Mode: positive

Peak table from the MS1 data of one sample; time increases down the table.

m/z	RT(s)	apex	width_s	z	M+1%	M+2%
110.017	649	2.8e1	16	-	-	-
186.957	650	3.3e1	4	-	-	-
520.266	651	5.7e1	6	-	-	-
128.953	652	3.6e1	19	-	-	-
113.965	653	4.4e1	46	-	-	-
111.520	654	2.6e1	29	-	-	-
100.508	657	2.7e1	25	-	-	-
259.207	658	2.5e1	6	-	-	-
331.138	659	4.0e1	6	-	-	-
141.958	659	3.7e1	5	-	-	-
333.140	659	4.6e1	5	-	-	-
577.277	659	4.5e1	4	1	37	-
553.425	659	3.8e1	5	-	-	-
348.133	659	3.2e1	4	-	-	-
330.128	659	2.1e1	7	-	-	-
317.211	660	3.7e1	6	-	-	-
1016.544	660	2.5e1	10	-	-	-
348.144	661	4.2e1	4	-	-	-
430.889	662	3.3e1	6	-	-	-
428.885	662	2.1e1	6	-	-	-
430.895	663	2.9e1	6	-	-	-
115.967	663	2.8e1	4	-	-	-
432.885	663	2.4e1	4	-	-	-
158.961	664	5.6e1	5	-	-	-
141.964	664	4.2e1	3	-	-	-
139.988	664	3.5e1	19	-	-	-
278.216	664	3.2e1	4	-	-	-
696.414	665	4.1e1	6	-	-	-
355.283	666	6.0e1	4	-	-	-
263.238	666	4.2e1	4	1	20	-
661.376	666	3.7e1	6	1	51	-
186.960	666	3.2e1	11	-	-	-
368.156	666	2.4e1	5	-	-	-
110.017	667	3.3e1	10	-	-	-
469.123	667	2.2e1	3	-	-	-
488.250	668	4.3e1	9	-	-	-
158.962	668	6.1e1	7	-	-	-
467.125	668	3.4e1	8	-	-	-
307.187	668	2.2e1	7	-	-	-
469.233	669	8.5e1	9	1	32	-
494.322	669	4.0e1	7	-	-	-
259.205	669	3.2e1	5	-	-	-
1065.426	670	2.9e1	6	-	-	-
559.173	671	5.6e1	10	1	43	91
335.255	671	3.9e1	4	-	-	-
1063.418	671	3.0e1	6	-	-	-
291.196	671	2.2e1	4	-	-	-
461.197	671	2.1e1	6	-	-	-
1004.523	672	2.1e1	4	-	-	-
535.207	673	2.6e1	7	-	-	-
481.306	674	3.6e1	5	-	-	-
392.178	674	3.4e1	4	-	-	-
460.285	674	2.4e1	6	-	-	-
532.215	674	2.2e1	7	-	-	-
534.212	675	4.1e1	5	-	-	-
526.273	675	3.0e1	4	-	-	-
1014.536	675	2.8e1	4	2	75	-
1352.409	676	2.8e1	6	3	123	-
544.331	676	4.0e1	5	-	-	-
288.631	676	3.7e1	4	-	-	-
1014.795	676	3.0e1	3	2	77	-
1061.651	677	7.8e1	4	1	65	-
546.793	677	5.5e1	4	-	-	-
240.101	677	5.3e1	6	-	-	-
620.267	677	3.3e1	4	-	-	-
184.072	677	3.1e1	7	-	-	-
523.554	677	2.7e1	6	-	-	-
549.788	677	2.4e1	6	-	-	-
622.258	677	2.4e1	4	-	-	-
642.242	677	2.4e1	8	-	-	-
412.207	677	8.6e1	6	-	-	-
548.296	677	7.4e1	5	2	51	-
547.293	677	7.1e1	3	2	46	-
619.251	677	6.5e1	5	-	-	-
502.327	677	5.3e1	2	-	-	-
278.626	677	3.3e1	4	-	-	-
807.963	677	3.0e1	3	-	-	-
548.290	678	6.6e1	5	2	57	-
562.278	678	4.0e1	4	-	-	-
1120.595	678	3.7e1	3	-	-	-
141.960	678	2.3e1	3	-	-	-
545.777	679	2.9e1	4	-	-	-
186.958	680	2.5e1	4	-	-	-
632.200	680	6.2e1	7	-	-	-
632.190	681	7.1e1	4	-	-	-
596.308	681	5.5e1	8	-	-	-
1147.511	681	2.6e1	6	-	-	-
568.232	681	5.3e1	7	-	-	-
515.324	681	4.2e1	4	-	-	-
569.234	681	3.9e1	7	-	-	-
547.357	681	3.7e1	5	-	-	-
581.279	682	6.7e1	4	-	-	-
279.232	682	3.0e1	5	-	-	-
338.273	682	2.8e1	9	-	-	-
406.179	682	2.7e1	4	-	-	-
1150.509	682	2.2e1	4	-	-	-
186.962	682	2.2e1	3	-	-	-
143.963	682	2.1e1	5	-	-	-
309.207	682	2.1e1	7	-	-	-
511.261	682	6.7e1	5	-	-	-
